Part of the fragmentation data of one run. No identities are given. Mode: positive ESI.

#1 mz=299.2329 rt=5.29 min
202.0777:999 299.2329:750 203.0848:144 253.2270:37 176.8647:31 51.0002:26 111.8475:25 107.0854:25 177.0588:24

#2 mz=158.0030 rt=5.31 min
125.0024:999 106.9919:177 148.0184:139 97.0075:110 158.0028:86 130.0078:45

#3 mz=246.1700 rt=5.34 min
202.0777:999 203.0843:207 246.1710:37 236.7973:29 169.0855:28 51.0489:26 71.0185:26 148.9142:25 81.0826:25 119.1212:25 201.1093:24 80.9036:24 140.8857:23

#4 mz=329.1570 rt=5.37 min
329.1571:999 202.0777:655 203.0859:134 197.1151:69 215.1256:36 138.8527:22 142.1137:20 239.9360:20 181.9047:20 84.0160:19

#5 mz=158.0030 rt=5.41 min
125.0025:999 106.9919:289 148.0185:127 158.0027:106 97.0075:101 130.0079:47 78.9970:34

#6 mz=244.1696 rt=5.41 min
202.0777:999 244.1691:572 203.0836:166 143.1069:51 160.9063:27

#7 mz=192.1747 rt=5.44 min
192.1747:999 133.0651:29 164.1077:24

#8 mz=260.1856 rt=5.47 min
202.0777:999 260.1854:235 203.0852:210 123.0805:48 71.0380:40 215.1647:39 74.0776:31 202.8058:31 236.9509:30 172.8466:29

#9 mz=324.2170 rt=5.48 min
202.0777:999 306.2065:558 324.2159:350 203.0836:194 50.0182:34 89.8695:31

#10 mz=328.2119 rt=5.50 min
202.0777:999 203.0846:167 328.2119:45 118.0213:27 299.8997:27

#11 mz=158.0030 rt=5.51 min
125.0025:999 106.9919:201 148.0186:179 97.0076:121 158.0028:113 130.0081:52 120.0236:25

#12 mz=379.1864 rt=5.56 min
202.0777:999 203.0827:146 158.8911:31 266.3220:30 293.0941:30 103.9846:29

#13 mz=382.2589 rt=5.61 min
382.2589:999 202.0777:143 290.2115:130 203.0825:25 308.2218:24 359.0246:22 364.2482:15 290.1786:6

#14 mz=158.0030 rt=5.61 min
125.0025:999 106.9919:330 148.0184:118 97.0076:116 158.0029:89 130.0079:52 78.9969:32

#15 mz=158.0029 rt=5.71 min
125.0025:999 106.9919:183 148.0185:168 97.0076:120 158.0029:111 130.0079:57 78.9968:22

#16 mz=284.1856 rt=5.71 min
202.0777:999 203.0845:194 266.1465:40 254.2459:36 52.0083:33 165.1245:32 125.0961:30

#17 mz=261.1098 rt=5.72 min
202.0777:999 261.1101:563 203.0844:171 233.1157:72 215.1422:34 113.0155:28 101.0361:28 58.9396:25 82.0467:25

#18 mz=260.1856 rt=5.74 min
202.0777:999 260.1842:206 203.0855:181 125.0965:42 155.1067:37 87.0133:32 249.2276:32 145.8737:26

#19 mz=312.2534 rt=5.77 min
312.2523:999 202.0777:854 100.1121:157 254.2117:150 203.0841:149 284.1655:102 240.1582:72 172.1326:72 152.1432:41 154.1225:34 69.0697:33 199.0763:33 111.0803:33 85.9279:31

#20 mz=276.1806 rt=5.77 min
202.0777:999 203.0856:195 226.8932:66 258.1481:65 252.8730:51 208.8838:32 68.9776:31

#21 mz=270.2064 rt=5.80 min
202.0777:999 203.0839:146 123.0806:102 207.1383:34 110.0144:30 52.9372:29 232.8611:26

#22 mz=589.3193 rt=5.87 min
589.3199:999 202.0777:864 203.0826:134 232.7701:28 463.4107:25 250.2687:23 125.8707:22 68.0346:22 107.9640:22 131.0660:21

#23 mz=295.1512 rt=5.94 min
202.0777:999 295.1516:977 123.0415:192 277.1912:186 203.0853:151 179.1047:140 237.1098:123 223.0941:78 235.1305:78 221.1152:76 99.0440:49 260.1590:44 81.0698:40 125.0964:39

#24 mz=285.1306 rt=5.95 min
202.0777:999 285.1315:251 203.0826:159 123.0806:55 249.1487:43 181.0846:32 135.8630:29 58.9262:28 76.0108:28 269.9596:26

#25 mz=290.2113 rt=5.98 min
202.0777:999 290.2119:739 203.0847:194 169.0862:79 102.0433:27 169.8534:26 51.9461:25

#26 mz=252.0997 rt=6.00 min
202.0777:999 203.0818:184 175.0520:169 234.1491:105 147.0571:93 235.0734:80 234.1850:51 178.0862:41 234.1110:34 93.0700:33 65.0056:30 126.8803:28

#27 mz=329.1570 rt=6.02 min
329.1570:999 202.0777:864 203.0848:132 183.0992:73 255.1192:42 183.0627:27 109.1013:26 197.0780:23 99.0440:23 185.8884:20

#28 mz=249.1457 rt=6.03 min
202.0777:999 249.1463:477 203.0843:190 231.1377:100 175.0755:67 119.0856:54 193.0860:48 189.1279:44 213.1283:37 159.1166:37 161.0957:33 191.0685:33 109.0647:32 109.1010:29

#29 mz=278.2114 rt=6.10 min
202.0777:999 278.2115:545 203.0833:179 213.9229:70 260.1652:68 236.9391:36 156.0355:27

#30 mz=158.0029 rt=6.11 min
125.0026:999 106.9919:202 148.0185:176 97.0076:133 158.0030:107 130.0079:57

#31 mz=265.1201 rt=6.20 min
191.0703:999 202.0777:715 247.1329:707 265.1205:365 209.0807:261 229.1227:239 187.1119:134 203.0834:130 99.0441:61 207.1013:59 205.1221:52 179.0705:51 163.0753:51 159.1172:49

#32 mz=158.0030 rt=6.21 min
125.0025:999 106.9919:338 148.0186:142 158.0028:124 97.0076:113 130.0080:57 78.9969:33

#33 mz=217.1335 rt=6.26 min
202.0777:999 217.1330:439 203.0827:207 171.1175:53 111.0440:52 199.1113:51 125.1554:44 189.1274:39 175.1117:39 192.2189:37 60.0806:37 136.0458:35 66.8940:34

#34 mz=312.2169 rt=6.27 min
202.0777:999 203.0831:183 65.0201:35 244.1976:31 56.0341:29 168.9423:29 168.9043:29

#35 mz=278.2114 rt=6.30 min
202.0777:999 278.2111:702 203.0848:168 218.1664:127 213.9229:76 101.0597:63 246.1488:59 260.2013:45 73.0648:36 115.0754:32 232.2061:31 218.1548:29 246.1853:28 123.0806:26

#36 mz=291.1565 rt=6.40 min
291.1564:999 202.0777:799 203.0827:142 273.1844:50 181.0857:44 137.0456:38 108.0121:28 123.0806:25 119.0852:24 137.0958:24 175.8114:22 100.1392:21 93.0702:20

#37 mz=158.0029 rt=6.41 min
125.0025:999 148.0186:189 106.9919:174 97.0076:130 158.0029:95 130.0080:62

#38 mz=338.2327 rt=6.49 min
202.0777:999 320.2221:523 338.2334:253 203.0836:207 212.1183:63 127.0755:39 288.1963:39 302.1765:32 103.9713:27 218.9936:25 59.0472:23

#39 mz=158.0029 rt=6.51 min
125.0025:999 106.9919:208 148.0185:170 97.0076:125 158.0029:99 130.0080:52 120.0238:23

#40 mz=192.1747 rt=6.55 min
192.1746:999 174.0905:30 133.0645:27 174.1360:21 150.1359:19 150.0916:17 146.1047:16 164.1426:16 121.0645:15 123.9645:14 128.9861:14 155.0882:14 148.0765:14 150.0989:13

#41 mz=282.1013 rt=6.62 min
202.0777:999 259.0852:477 203.0843:179 277.0955:159 282.1010:107 227.0590:55 241.0752:42 245.0695:34 225.8505:24

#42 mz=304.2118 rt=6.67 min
202.0777:999 203.0840:221 226.8936:119 280.8680:99 208.8834:66 132.9384:37 277.0052:34 139.9635:32 134.9458:31

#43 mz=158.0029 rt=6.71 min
125.0025:999 148.0185:191 106.9919:185 97.0076:114 158.0029:102 130.0080:60 120.0235:25

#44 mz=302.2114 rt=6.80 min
302.2118:999 202.0777:593 203.0848:105 72.0809:22 82.0099:18 224.9022:17 155.9756:16 281.7667:16 193.9239:16 149.1191:16

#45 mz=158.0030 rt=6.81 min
125.0025:999 106.9919:307 148.0185:161 158.0028:123 97.0075:121 130.0079:72 78.9969:34

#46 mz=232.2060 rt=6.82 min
232.2059:999 202.0777:661 203.0855:113 174.1280:26 155.0635:19 161.8030:18 171.0494:17 92.0080:17

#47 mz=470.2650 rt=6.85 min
202.0777:999 470.2655:257 203.0839:144 408.2174:106 453.2379:43 169.7992:35 381.4166:30 367.8079:28

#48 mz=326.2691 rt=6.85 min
326.2690:999 202.0777:858 268.2271:192 100.1120:161 186.1485:119 203.0823:117 154.1228:35 149.9365:26 64.0492:22 80.9411:22 100.0444:21 214.8366:21 70.9491:21

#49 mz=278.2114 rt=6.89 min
278.2109:999 202.0777:729 203.0849:112 213.9220:66 246.1848:63 123.0799:24 174.1638:22 115.0751:22 236.9384:22 203.8340:22 67.0359:21 167.0631:21 181.8072:19 72.9379:18

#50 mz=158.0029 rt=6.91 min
125.0025:999 106.9919:329 148.0186:177 158.0027:117 97.0076:114 130.0080:66 78.9969:34

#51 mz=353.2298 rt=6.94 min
353.2302:999 202.0777:717 203.0850:170 123.0417:59 295.1527:34 181.0834:31 137.0577:29 241.2767:27 247.2117:27 123.1166:27 235.1310:25 111.0800:24 151.1114:24 121.1010:24

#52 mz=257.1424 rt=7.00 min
257.1425:999 201.0807:548 200.0765:358 202.0777:214 203.0851:39 123.0803:13 233.8894:12 193.1228:12

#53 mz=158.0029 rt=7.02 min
125.0025:999 106.9919:324 148.0184:150 158.0028:114 97.0075:103 130.0079:60 78.9969:31 120.0236:23

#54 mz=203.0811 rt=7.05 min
203.0818:999 161.0962:122 175.1118:112 185.1330:93 125.0962:83 161.1329:79 119.0857:74 121.1011:65 157.1017:60 170.1090:57 105.0698:55 133.1010:55 147.1162:53 154.0976:52

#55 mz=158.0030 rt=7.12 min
125.0025:999 148.0185:210 106.9919:169 158.0028:113 97.0076:111 130.0079:66

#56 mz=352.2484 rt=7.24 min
202.0777:999 203.0833:228 320.2218:132 352.2531:49 84.8694:35 71.0170:29 152.8107:28 168.8861:28 62.0339:27 155.1871:27

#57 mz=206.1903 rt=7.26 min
202.0777:999 206.1903:520 116.0529:173 203.0831:155 106.0883:25 57.9582:25 187.2279:24 52.9116:22

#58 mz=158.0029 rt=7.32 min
125.0025:999 148.0186:202 106.9919:168 97.0076:121 158.0028:94 130.0079:59 120.0235:22

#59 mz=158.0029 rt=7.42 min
125.0026:999 106.9920:310 148.0186:184 158.0028:111 97.0076:107 130.0080:66 78.9970:47

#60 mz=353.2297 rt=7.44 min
353.2300:999 202.0777:608 203.0819:119 181.0837:42 295.1530:41 198.0810:41 335.1846:40 109.1011:34 123.0421:30 262.0906:29 235.1316:27 152.8985:26 237.1095:25 146.8977:25

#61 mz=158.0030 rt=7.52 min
125.0025:999 148.0185:239 106.9919:190 97.0076:111 158.0029:105 130.0081:71 120.0237:22

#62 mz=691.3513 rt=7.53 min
691.3512:999 202.0777:261 529.2985:105 203.0824:38 367.2461:11 617.2927:9 509.0687:9 273.2205:9 437.8502:8 191.1542:8

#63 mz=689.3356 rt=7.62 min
202.0777:999 689.3340:958 203.0842:168 527.2818:94 585.8370:31 633.9481:27 258.1858:27 566.3451:26 270.3264:26 119.1049:25 119.0328:24 407.4550:24

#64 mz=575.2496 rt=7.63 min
202.0777:999 349.2355:439 575.2523:128 203.0839:123 86.0327:41 241.0506:41 375.3374:40 489.3267:38 141.1540:37 78.0806:36 308.9098:36 119.1584:33

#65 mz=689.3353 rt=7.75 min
689.3352:999 202.0777:350 527.2823:127 203.0848:74 619.8801:13 87.0217:11 593.3889:11 647.8483:10 166.0905:10 580.4162:10 228.2117:10 107.1411:10

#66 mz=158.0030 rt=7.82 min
125.0026:999 148.0186:222 106.9919:163 102.0913:122 97.0076:119 158.0030:107 130.0079:64 57.0699:28

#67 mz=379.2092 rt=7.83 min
379.2094:999 202.0777:719 203.0841:109 319.1526:30 163.1593:26 135.0653:26 195.1002:26 283.9336:26 123.0413:24 78.9338:24 88.1168:23

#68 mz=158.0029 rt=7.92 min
125.0025:999 148.0185:271 106.9919:179 158.0028:132 97.0075:123 102.0913:119 130.0079:86 57.0699:29 120.0237:25

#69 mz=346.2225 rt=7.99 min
202.0777:999 203.0833:225 328.2642:62 97.0647:59 227.2194:53 99.0442:45 113.0597:39 241.0139:36 171.8699:33 111.8867:32 183.8981:31 182.1269:29

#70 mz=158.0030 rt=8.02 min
125.0025:999 148.0185:214 106.9919:184 97.0076:120 102.0913:103 158.0028:103 130.0080:72

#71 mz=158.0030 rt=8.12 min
125.0025:999 148.0185:247 106.9919:185 97.0076:120 158.0028:109 102.0913:78 130.0081:71 57.0699:22

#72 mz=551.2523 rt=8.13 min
202.0777:999 203.0824:168 551.2524:114 205.1955:66 121.1013:44 533.3445:40 139.1122:38 269.2108:31 325.2356:31 95.0855:29 109.0286:28 133.1000:28 149.8579:25 386.3833:25

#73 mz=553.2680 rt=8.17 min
202.0777:999 271.2266:679 553.2611:625 99.0805:262 327.2540:214 203.0822:195 95.0855:149 83.0855:136 71.0855:133 109.0284:126 127.0391:110 191.0009:110 97.1013:106 69.0699:103

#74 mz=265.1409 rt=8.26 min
265.1412:999 202.0777:837 247.2249:170 203.0847:145 123.0803:56 247.1693:55 247.1328:44 100.0758:42 111.0438:40 205.1221:35 137.0961:33 205.0842:33 207.1361:31 121.1012:29

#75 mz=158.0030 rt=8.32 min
125.0025:999 106.9919:312 148.0186:223 97.0075:122 158.0029:117 102.0913:90 130.0079:85 78.9970:45 57.0699:27 120.0235:22

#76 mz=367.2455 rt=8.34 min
367.2452:999 251.0466:518 202.0777:285 59.0491:81 203.0834:52 237.1093:34 123.0416:33 123.0803:19 309.1308:16 137.0573:16 279.1210:12 179.0674:10

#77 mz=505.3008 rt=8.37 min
202.0777:999 203.0826:156 325.2374:125 196.1652:32 151.8136:31 340.2005:31 240.0863:27 69.0532:27

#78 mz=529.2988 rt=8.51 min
529.2986:999 202.0777:514 203.0858:109 95.0853:23 123.0416:21 323.0847:16 100.9431:15 246.0452:15 183.8385:14 452.6653:13 242.1370:13 111.0552:13 94.9131:13 293.0833:12

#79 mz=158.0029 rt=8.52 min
125.0025:999 106.9919:299 148.0186:209 158.0028:127 97.0076:109 102.0913:74 130.0080:70 78.9970:25 126.0993:21

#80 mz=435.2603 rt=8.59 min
202.0777:999 203.0834:122 153.0410:109 89.0597:67 417.2758:40 319.1302:39 109.1013:29 304.0618:28 147.9388:28 88.9475:26 286.9800:26 75.9868:23 162.8584:22

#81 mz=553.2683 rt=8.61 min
202.0777:999 203.0822:163 553.2612:92 327.2538:65 253.2173:56 95.0854:46 123.0419:46 271.2275:37 69.0699:37 141.1275:34 173.8990:34 325.1615:33 235.2048:29 123.0804:28

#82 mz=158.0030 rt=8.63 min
125.0025:999 106.9919:318 148.0185:235 158.0029:124 97.0076:121 102.0913:103 130.0079:73 78.9971:30 120.0234:24 57.0699:24 152.9973:20

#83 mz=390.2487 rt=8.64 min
202.0777:999 203.0831:173 80.0495:61 356.1713:44 265.1214:39 123.0490:38 251.0945:37 77.9263:36 308.0477:35 68.9984:33

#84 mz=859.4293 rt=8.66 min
859.4283:999 202.0777:300 671.3249:108 697.3789:61 591.2271:60 203.0815:48 347.0947:16 429.1728:16 509.2714:15 656.0215:11 144.9902:10 251.1268:10 318.0731:10 636.2148:10

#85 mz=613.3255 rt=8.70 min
202.0777:999 203.0814:164 613.3224:86 123.0418:51 181.0837:44 95.0857:40 97.1010:38 311.1459:35 325.3793:32 158.2064:28 214.1260:25

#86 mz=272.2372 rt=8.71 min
202.0777:999 272.2373:478 203.0829:175 254.2116:79 209.1177:44 111.0441:43 167.1066:42 255.1224:40 237.1846:38 255.1586:37 212.2379:36 221.7634:29

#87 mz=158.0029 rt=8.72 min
125.0025:999 106.9919:325 148.0185:246 158.0028:132 102.0912:109 97.0076:108 130.0077:77 78.9971:29 120.0236:28 152.9973:26 57.0698:25

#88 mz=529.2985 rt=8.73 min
202.0777:999 529.2990:675 203.0822:148 125.0963:35 107.8815:32 358.6963:29 137.1487:26

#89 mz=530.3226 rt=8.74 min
202.0777:999 530.3235:164 203.0846:161 262.1184:153 98.0797:34 187.0251:30 78.0018:29 178.1041:29

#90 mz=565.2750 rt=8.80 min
202.0777:999 529.2983:915 565.2756:516 203.0833:175 367.2445:31 209.9710:27 386.2008:27 163.1055:26 420.7961:25

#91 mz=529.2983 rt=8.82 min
202.0777:999 529.3006:680 203.0842:177 123.0419:42 373.0906:28 74.9960:27 191.9878:25 101.0379:24 155.0307:22 108.0407:21

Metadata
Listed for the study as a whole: Synechococcus, environmental samples
Acquired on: Orbitrap Exploris 480
Method: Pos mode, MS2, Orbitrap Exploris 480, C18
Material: algal extract only
Dataset: DOM Interlab Ring Trial LCMS - Lab 26
